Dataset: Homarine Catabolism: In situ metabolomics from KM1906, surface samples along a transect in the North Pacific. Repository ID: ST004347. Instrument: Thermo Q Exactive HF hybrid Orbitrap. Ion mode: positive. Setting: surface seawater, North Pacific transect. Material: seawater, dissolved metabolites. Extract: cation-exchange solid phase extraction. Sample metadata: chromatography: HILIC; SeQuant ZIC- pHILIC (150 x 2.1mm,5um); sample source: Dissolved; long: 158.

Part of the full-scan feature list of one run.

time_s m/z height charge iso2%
512 171.186 1.4e4 - -
513 318.028 2.0e4 - -
513 218.063 1.9e4 - -
513 117.139 1.6e4 - -
513 208.170 1.5e4 - -
513 202.144 1.5e4 - -
513 113.060 1.4e4 - -
514 236.149 7.5e4 - -
514 322.910 2.7e4 - -
514 126.092 1.7e4 - -
514 209.013 1.7e4 - -
514 352.909 1.6e4 - -
515 60.058 4.8e4 - -
515 180.102 2.8e4 - -
515 188.128 1.9e4 - -
515 266.181 1.9e4 - -
515 105.068 1.8e4 - -
515 343.154 1.8e4 - -
515 218.212 1.5e4 - -
516 170.118 1.6e4 - -
517 274.012 2.8e4 - -
517 225.135 1.8e4 - -
517 155.118 1.7e4 - -
517 196.081 1.7e4 - -
518 360.181 2.3e4 - -
518 158.081 2.1e4 - -
518 78.956 2.0e4 - -
519 235.081 5.8e4 - -
519 212.033 4.1e4 - -
519 127.140 3.1e4 - -
519 75.094 2.0e4 - -
519 136.076 1.9e4 - -
519 315.039 1.7e4 - -
519 475.894 1.7e4 - -
519 141.955 1.7e4 - -
519 243.207 1.5e4 - -
520 160.097 7.2e4 - -
520 168.946 3.7e4 - -
520 105.069 2.0e4 - -
520 397.916 1.7e4 - -
520 108.045 1.5e4 - -
521 212.074 6.9e4 - -
521 165.058 6.6e4 - -
521 105.043 5.7e4 - -
521 125.130 4.8e4 - -
521 85.052 4.1e4 - -
521 120.056 3.7e4 - -
521 148.097 3.6e4 - -
521 137.057 2.4e4 - -
521 84.081 2.2e4 - -
521 106.053 2.0e4 - -
521 106.066 1.9e4 - -
521 202.922 1.8e4 - -
521 210.930 1.8e4 - -
521 164.982 1.4e4 - -
521 141.984 1.4e4 - -
522 156.991 5.4e4 - -
522 277.098 1.6e4 - -
522 261.144 1.4e4 - -
523 96.056 4.3e4 - -
523 117.103 2.5e4 - -
523 166.086 2.4e4 - -
523 79.125 2.0e4 - -
523 88.022 1.7e4 - -
523 188.948 1.7e4 - -
523 98.061 1.6e4 - -
523 169.086 1.5e4 - -
523 124.040 1.4e4 - -
524 170.101 3.7e4 - -
524 120.066 2.0e4 - -
524 438.830 1.7e4 - -
524 140.082 1.7e4 - -
524 132.066 1.6e4 - -
524 134.097 1.5e4 - -
525 279.903 2.8e4 - -
525 357.880 1.5e4 - -
525 89.060 1.5e4 - -
526 300.885 4.2e4 - -
526 234.918 2.7e4 - -
526 130.123 1.9e4 - -
526 150.092 1.8e4 - -
526 115.087 1.5e4 - -
526 226.211 1.5e4 - -
527 316.189 3.0e4 - -
527 112.087 2.7e4 - -
527 166.975 2.2e4 - -
527 153.077 1.8e4 - -
527 128.107 1.7e4 - -
527 188.128 1.5e4 - -
527 209.154 1.5e4 - -
528 143.082 4.5e4 - -
528 222.950 1.6e4 - -
528 680.482 1.5e4 - -
529 73.077 5.8e4 - -
529 188.027 2.1e4 - -
529 268.250 1.7e4 - -
529 342.107 1.6e4 - -
529 152.128 1.5e4 - -
529 211.097 1.7e4 - -
529 319.055 1.6e4 - -
529 246.099 1.4e4 - -
530 154.050 4.3e4 - -
530 127.050 3.9e4 - -
530 240.919 3.3e4 - -
530 180.984 2.0e4 - -
530 430.025 1.7e4 - -
530 318.028 1.5e4 - -
531 456.884 2.1e4 - -
531 123.117 2.1e4 - -
531 115.051 1.8e4 - -
531 277.099 1.4e4 - -
532 144.928 4.8e4 - -
532 338.870 3.2e4 - -
532 120.081 1.7e4 - -
532 224.129 1.7e4 - -
532 154.086 1.6e4 - -
532 126.075 1.6e4 - -
532 396.395 1.5e4 - -
532 136.112 1.4e4 - -
532 116.053 1.4e4 - -
532 208.170 1.4e4 - -
533 96.033 2.3e4 - -
533 141.051 1.8e4 - -
533 96.958 1.8e4 - -
536 137.984 2.8e4 - -
536 378.863 2.6e4 - -
536 224.992 2.5e4 - -
536 284.295 1.4e4 - -
537 395.054 3.2e4 - -
537 118.050 2.3e4 - -
537 235.042 1.6e4 - -
537 170.118 1.5e4 - -
537 155.118 1.5e4 - -
537 246.243 1.4e4 - -
538 213.060 3.2e4 - -
538 161.092 2.6e4 - -
538 680.481 1.7e4 - -
538 252.025 1.5e4 - -
538 187.144 1.5e4 - -
538 243.207 1.4e4 - -
538 99.067 1.4e4 - -
539 356.881 6.7e4 - -
539 205.947 3.2e4 - -
539 280.900 2.0e4 - -
540 250.051 6.5e4 - -
540 92.071 1.7e4 - -
540 318.939 1.6e4 - -
540 153.128 1.5e4 - -
540 125.096 1.5e4 - -
540 95.019 1.4e4 - -
540 194.103 1.4e4 - -
541 381.298 1.5e4 - -
541 105.070 1.4e4 - -
542 100.040 5.1e4 - -
542 213.094 1.7e4 - -
542 294.973 2.0e4 - -
542 111.081 1.7e4 - -
542 199.939 1.5e4 - -
542 225.135 1.5e4 - -
542 129.103 1.5e4 - -
543 161.983 2.3e4 - -
543 291.069 1.7e4 - -
543 396.395 1.7e4 - -
543 101.060 1.6e4 - -
544 89.060 1.5e4 - -
544 141.984 1.4e4 - -
546 142.080 2.1e4 - -
546 125.119 2.0e4 - -
546 252.144 1.7e4 - -
546 167.079 1.7e4 - -
546 124.100 1.7e4 - -
546 475.894 1.7e4 - -
546 178.108 1.6e4 - -
546 232.061 1.6e4 - -
546 185.117 1.6e4 - -
546 240.233 1.5e4 - -
547 336.862 2.3e4 - -
548 211.108 1.8e4 - -
548 289.249 1.5e4 - -
548 104.037 1.4e4 - -
549 114.067 1.6e4 - -
549 126.092 1.6e4 - -
550 266.181 1.4e4 - -
550 311.905 1.4e4 - -
551 201.092 2.3e4 - -
551 211.097 1.6e4 - -
551 473.898 1.4e4 - -
552 76.104 5.8e4 - -
552 294.033 4.9e4 - -
552 200.860 2.5e4 - -
552 120.096 2.5e4 - -
552 366.052 1.9e4 - -
552 75.097 1.7e4 - -
552 334.311 1.6e4 - -
553 373.096 5.3e4 - -
553 418.153 3.1e4 - -
553 409.950 3.1e4 - -
553 145.097 2.2e4 - -
553 574.854 1.8e4 - -
553 411.947 1.6e4 - -
553 246.099 1.6e4 - -
553 312.872 1.5e4 - -
553 372.089 1.4e4 - -
554 152.071 4.4e4 - -
554 257.153 4.1e4 - -
554 205.993 2.6e4 - -
554 104.024 1.8e4 - -
554 244.264 1.7e4 - -
555 156.984 3.1e4 - -
555 124.112 2.0e4 - -
555 632.813 1.6e4 - -
556 188.129 1.8e4 - -
556 376.898 1.5e4 - -
557 138.907 6.4e4 - -
557 148.035 4.7e4 - -
557 96.922 4.1e4 - -
557 226.108 3.7e4 - -
557 256.821 3.5e4 - -
557 552.872 3.3e4 1 -
557 231.875 1.9e4 - -
557 285.201 1.8e4 - -
557 164.971 1.7e4 - -
557 241.004 1.6e4 - -
557 131.163 1.6e4 - -
557 173.916 1.5e4 - -
557 146.081 1.5e4 - -
557 186.149 1.5e4 - -
557 200.201 1.4e4 - -
557 244.118 5.3e4 - -
557 98.985 3.2e4 - -
557 182.082 1.9e4 - -
557 258.818 1.8e4 - -
557 263.952 1.7e4 - -
558 87.064 1.6e4 - -
558 225.135 1.4e4 - -
559 147.077 2.1e4 - -
560 289.176 1.9e4 - -
560 200.008 1.4e4 - -
561 84.056 3.5e4 - -
561 113.071 3.0e4 - -
561 106.066 2.8e4 - -
561 122.072 2.2e4 - -
561 101.060 2.0e4 - -
561 135.067 1.8e4 - -
561 71.050 1.7e4 - -
561 123.972 1.5e4 - -
561 182.048 1.5e4 - -
562 85.052 7.0e4 - -
562 96.056 6.1e4 - -
562 120.056 5.5e4 - -
562 123.056 4.7e4 - -
562 69.045 4.3e4 - -
562 77.039 3.6e4 - -
562 107.061 3.4e4 - -
562 254.824 3.3e4 - -
562 121.975 3.1e4 - -
562 144.081 3.0e4 - -
562 407.953 2.2e4 - -
562 416.216 1.9e4 - -
562 233.872 1.8e4 - -
562 467.910 1.6e4 - -
563 349.995 6.1e4 - -
563 140.904 4.7e4 - -
563 196.865 4.5e4 - -
563 260.151 4.2e4 - -
563 115.051 2.6e4 - -
563 456.884 2.3e4 - -
563 124.040 2.0e4 - -
563 416.374 1.9e4 - -
563 246.243 1.8e4 - -
563 312.230 1.6e4 - -
563 373.071 1.4e4 - -
564 111.056 4.6e4 - -
564 198.862 4.2e4 - -
564 198.011 4.0e4 - -
564 214.943 2.1e4 - -
564 120.081 1.8e4 - -
564 136.076 1.7e4 - -
564 113.060 1.6e4 - -
564 216.940 1.6e4 - -
564 116.053 1.6e4 - -
564 84.045 1.6e4 - -
564 211.097 1.6e4 - -
564 189.123 1.4e4 - -
565 520.356 1.7e4 - -
565 138.092 1.5e4 - -
565 121.029 1.4e4 - -
566 245.186 2.3e4 - -
566 369.135 1.8e4 - -
566 154.086 1.7e4 - -
566 130.123 1.7e4 - -
567 77.039 3.1e4 - -
567 170.154 2.0e4 - -
567 96.033 1.7e4 - -
567 356.280 1.5e4 - -
567 334.854 1.5e4 - -
568 351.991 4.4e4 - -
568 170.118 1.6e4 - -
568 212.165 1.4e4 - -
569 458.847 3.3e4 - -
569 136.062 2.0e4 - -
569 160.097 1.9e4 - -
569 143.107 1.6e4 - -
569 105.070 1.6e4 - -
569 425.267 1.5e4 - -
570 146.000 2.5e4 - -
570 174.994 2.4e4 - -
570 70.041 2.0e4 - -
570 354.873 1.7e4 - -
570 476.857 1.7e4 - -
570 174.113 1.7e4 - -
570 261.144 1.7e4 - -
570 89.060 1.6e4 - -
570 108.045 1.4e4 - -
570 183.102 1.4e4 - -
570 198.918 1.4e4 - -
570 153.091 2.4e4 - -
570 73.040 2.2e4 - -
570 176.140 1.8e4 - -
570 152.128 1.6e4 - -
570 159.065 1.5e4 - -
570 188.128 1.4e4 - -
570 227.291 1.4e4 - -
571 399.109 3.0e4 - -
571 414.840 2.2e4 - -
571 213.094 2.0e4 - -
571 133.061 1.7e4 - -
571 357.099 1.7e4 - -
571 278.893 1.6e4 - -
571 311.905 1.6e4 - -
571 516.805 1.5e4 - -
571 317.153 1.4e4 - -
572 84.081 1.9e4 - -
572 194.998 1.6e4 - -
572 116.127 1.4e4 - -
573 166.086 2.0e4 - -
573 230.175 1.8e4 - -
573 179.064 1.8e4 - -
573 185.154 1.4e4 - -
574 276.895 3.3e4 - -
574 369.135 2.4e4 - -
574 336.862 2.3e4 - -
574 475.894 2.2e4 - -
574 116.053 1.7e4 - -
575 680.481 1.7e4 - -
575 149.117 1.6e4 - -
575 278.203 1.5e4 - -
575 138.055 1.4e4 - -
575 130.134 1.4e4 - -
576 136.022 6.7e4 - -
576 134.081 4.7e4 - -
576 123.117 2.5e4 - -
576 122.060 1.9e4 - -
576 445.166 1.8e4 - -
576 129.103 1.6e4 - -
577 251.223 1.5e4 - -
577 105.070 1.4e4 - -
577 284.295 1.4e4 - -
578 382.130 2.5e4 - -
578 170.154 1.6e4 - -
578 180.982 1.4e4 - -
578 278.995 1.4e4 - -
579 148.097 2.0e4 - -
579 332.186 2.0e4 - -
579 98.061 1.9e4 - -
579 208.170 1.7e4 - -
580 210.930 2.0e4 - -
580 115.076 1.8e4 - -
580 447.348 1.7e4 - -
580 158.097 1.4e4 - -
581 261.121 5.3e4 - -
581 193.134 2.1e4 - -
581 125.082 1.7e4 - -
581 229.199 1.5e4 - -
582 354.099 3.4e4 - -
582 230.917 3.1e4 - -
582 193.095 2.2e4 - -
582 396.395 2.0e4 - -
582 357.099 1.7e4 - -
582 392.961 1.5e4 - -
582 319.055 1.5e4 - -
582 225.135 1.5e4 - -
582 138.092 1.5e4 - -
583 187.144 4.0e4 - -
583 151.062 2.5e4 - -
583 171.102 2.0e4 - -
583 479.865 1.8e4 - -
583 106.053 1.6e4 - -
583 324.217 1.4e4 - -
583 212.033 4.2e4 - -
583 154.059 1.8e4 - -
583 202.144 1.7e4 - -
583 95.019 1.6e4 - -
583 246.099 1.6e4 - -
583 87.064 1.5e4 - -
584 183.102 1.9e4 - -
584 209.013 1.7e4 - -
584 319.930 1.7e4 - -
585 291.069 2.2e4 - -
585 222.950 1.6e4 - -
